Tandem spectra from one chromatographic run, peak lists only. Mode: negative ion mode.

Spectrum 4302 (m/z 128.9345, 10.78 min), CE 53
51.646 [594]
56.357 [543]
63.960 [580]
72.589 [677]
84.944 [999]
88.639 [608]
90.574 [632]
93.544 [765]

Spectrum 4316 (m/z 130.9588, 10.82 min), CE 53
62.918 [718]
81.936 [761]
85.066 [804]
91.976 [926]
96.009 [999]

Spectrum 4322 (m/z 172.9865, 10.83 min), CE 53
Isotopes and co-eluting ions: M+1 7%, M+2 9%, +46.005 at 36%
63.925 [467]
63.942 [544]
89.025 [999]
154.948 [833]
171.218 [526]

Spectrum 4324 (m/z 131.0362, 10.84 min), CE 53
55.275 [401]
71.170 [406]
85.066 [999]
88.825 [439]
131.037 [518]

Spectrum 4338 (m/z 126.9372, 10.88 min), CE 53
51.848 [752]
59.498 [834]
64.792 [876]
67.122 [918]
76.108 [944]
106.635 [999]

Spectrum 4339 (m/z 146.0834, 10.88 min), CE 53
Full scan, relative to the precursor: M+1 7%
51.896 [60]
59.014 [999]
64.010 [60]
79.912 [64]
91.974 [86]
116.116 [74]
124.891 [74]
146.083 [217]

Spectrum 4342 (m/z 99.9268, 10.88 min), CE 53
50.091 [894]
62.318 [889]
66.733 [999]
94.575 [986]

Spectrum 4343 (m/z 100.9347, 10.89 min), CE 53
59.014 [605]
73.030 [999]

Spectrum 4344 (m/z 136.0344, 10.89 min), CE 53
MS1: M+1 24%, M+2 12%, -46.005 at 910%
57.030 [203]
75.009 [781]
76.012 [999]
126.027 [258]
136.034 [925]

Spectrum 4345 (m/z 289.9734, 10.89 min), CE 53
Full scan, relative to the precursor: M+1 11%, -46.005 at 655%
57.551 [774]
63.752 [753]
67.312 [819]
72.827 [941]
75.928 [814]
94.669 [876]
125.405 [999]
178.006 [885]

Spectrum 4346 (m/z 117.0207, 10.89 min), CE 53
63.086 [241]
73.030 [999]
91.973 [350]
99.927 [328]

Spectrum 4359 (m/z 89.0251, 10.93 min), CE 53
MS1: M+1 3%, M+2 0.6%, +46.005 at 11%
71.014 [23]
87.009 [16]
89.025 [999]

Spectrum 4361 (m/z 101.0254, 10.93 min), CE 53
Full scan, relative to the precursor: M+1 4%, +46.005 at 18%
59.014 [981]
63.076 [443]
73.030 [999]
91.973 [652]
101.026 [619]

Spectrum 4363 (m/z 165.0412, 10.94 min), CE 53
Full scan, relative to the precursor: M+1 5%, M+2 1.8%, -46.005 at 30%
66.010 [43]
79.958 [999]
80.965 [23]
106.982 [23]
124.009 [601]
149.004 [27]

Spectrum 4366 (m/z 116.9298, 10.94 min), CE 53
56.149 [220]
57.404 [188]
59.014 [242]
71.050 [408]
73.030 [999]

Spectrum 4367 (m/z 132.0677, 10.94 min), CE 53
57.034 [437]
58.937 [300]
68.053 [299]
86.062 [398]
112.041 [789]
132.068 [999]

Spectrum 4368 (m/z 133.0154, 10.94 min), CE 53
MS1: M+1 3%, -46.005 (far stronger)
71.014 [793]
103.882 [241]
115.005 [999]
118.093 [226]

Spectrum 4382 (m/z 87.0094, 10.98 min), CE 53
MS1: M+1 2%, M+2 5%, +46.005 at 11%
60.542 [102]
74.259 [114]
74.533 [104]
83.328 [97]
87.009 [999]

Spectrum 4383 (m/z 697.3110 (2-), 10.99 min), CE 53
109.018 [153]
110.559 [73]
112.053 [73]
130.063 [95]
162.991 [73]
312.130 [96]
554.815 [86]
697.315 [999]
929.369 [95]
1138.151 [90]

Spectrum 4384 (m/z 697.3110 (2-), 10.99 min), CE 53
102.000 [68]
109.018 [128]
112.053 [90]
113.037 [87]
127.052 [160]
130.063 [115]
168.407 [63]
169.074 [78]
172.738 [67]
187.083 [103]
266.950 [73]
312.132 [104]
697.310 [999]

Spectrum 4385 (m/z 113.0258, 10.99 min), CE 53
57.034 [224]
68.996 [999]
85.030 [983]
113.026 [286]

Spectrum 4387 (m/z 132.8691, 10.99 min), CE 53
54.995 [44]
71.014 [107]
72.993 [52]
75.009 [42]
78.988 [38]
115.005 [114]
132.869 [999]

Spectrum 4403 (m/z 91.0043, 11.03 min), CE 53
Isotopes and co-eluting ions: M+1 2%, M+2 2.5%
60.965 [777]
76.031 [863]
82.897 [999]

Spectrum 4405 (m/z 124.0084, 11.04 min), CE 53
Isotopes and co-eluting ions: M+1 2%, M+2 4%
79.958 [999]
90.835 [21]
124.009 [544]

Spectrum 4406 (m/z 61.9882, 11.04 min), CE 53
61.988 [999]

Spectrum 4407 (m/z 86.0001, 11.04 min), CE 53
51.245 [196]
54.021 [223]
55.709 [231]
58.699 [247]
80.730 [218]
86.000 [999]

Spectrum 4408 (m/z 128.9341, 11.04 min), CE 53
54.915 [430]
61.528 [510]
64.863 [394]
68.708 [449]
78.244 [446]
79.793 [473]
84.613 [413]
84.944 [999]
91.974 [555]

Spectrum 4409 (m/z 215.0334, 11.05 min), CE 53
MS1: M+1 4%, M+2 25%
50.033 [646]
50.941 [686]
53.065 [742]
55.969 [551]
61.082 [745]
65.037 [736]
78.932 [837]
80.896 [778]
82.960 [760]
87.973 [687]
89.048 [751]
90.985 [834]
94.999 [925]
95.106 [730]
99.075 [733]
131.055 [863]
132.148 [778]
144.050 [999]
149.834 [945]
150.188 [793]
151.835 [849]
162.881 [832]
175.060 [897]
185.018 [782]
201.004 [878]
208.026 [749]

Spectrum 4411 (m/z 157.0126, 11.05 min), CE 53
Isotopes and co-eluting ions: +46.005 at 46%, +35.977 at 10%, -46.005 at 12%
58.979 [154]
83.040 [163]
89.025 [999]
97.005 [173]
110.875 [207]

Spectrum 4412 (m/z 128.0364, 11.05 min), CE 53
53.834 [449]
54.337 [387]
63.318 [516]
70.267 [446]
74.878 [510]
86.238 [633]
87.717 [495]
94.719 [445]
110.309 [558]
128.037 [999]

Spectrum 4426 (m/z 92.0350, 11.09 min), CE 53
55.941 [71]
71.710 [91]
87.820 [78]
92.035 [999]

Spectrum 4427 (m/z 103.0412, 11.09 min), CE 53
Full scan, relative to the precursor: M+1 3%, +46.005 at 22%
57.035 [494]
59.014 [999]
73.030 [638]
103.041 [911]

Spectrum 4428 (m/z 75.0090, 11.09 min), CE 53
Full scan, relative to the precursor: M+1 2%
50.562 [50]
54.488 [49]
75.009 [999]

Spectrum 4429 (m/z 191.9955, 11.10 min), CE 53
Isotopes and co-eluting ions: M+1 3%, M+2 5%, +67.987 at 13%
79.958 [999]
124.009 [539]

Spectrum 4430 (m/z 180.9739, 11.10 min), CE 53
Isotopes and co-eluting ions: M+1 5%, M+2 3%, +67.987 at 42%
57.976 [902]
72.029 [999]
83.938 [911]
112.988 [959]
169.121 [928]

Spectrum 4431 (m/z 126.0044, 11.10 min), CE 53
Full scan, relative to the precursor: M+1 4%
81.954 [999]
81.961 [154]
112.847 [24]
126.005 [525]

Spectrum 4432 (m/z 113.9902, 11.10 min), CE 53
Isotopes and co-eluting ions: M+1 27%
61.010 [651]
80.028 [740]
90.879 [805]
105.920 [999]

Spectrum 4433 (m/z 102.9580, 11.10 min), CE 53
57.034 [682]
59.014 [999]
73.030 [451]
91.975 [267]

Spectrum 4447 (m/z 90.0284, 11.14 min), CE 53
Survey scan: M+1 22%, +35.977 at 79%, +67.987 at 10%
64.803 [31]
72.017 [46]
78.822 [34]
90.028 [999]

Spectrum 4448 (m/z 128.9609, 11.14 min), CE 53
51.040 [507]
69.061 [612]
84.944 [812]
91.976 [999]

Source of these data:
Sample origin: Rattus norvegicus
Acquired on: Thermo Q Exactive Orbitrap
Sample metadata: time: 3 weeks treatment; dose: 15 mg/kg/day; health: chronic social isolation (depression model); treatment: fluoxetine; material: serum; chromatography: HILIC; SeQuant ZIC-HILIC (150 x 2.1mm,5um)
Study: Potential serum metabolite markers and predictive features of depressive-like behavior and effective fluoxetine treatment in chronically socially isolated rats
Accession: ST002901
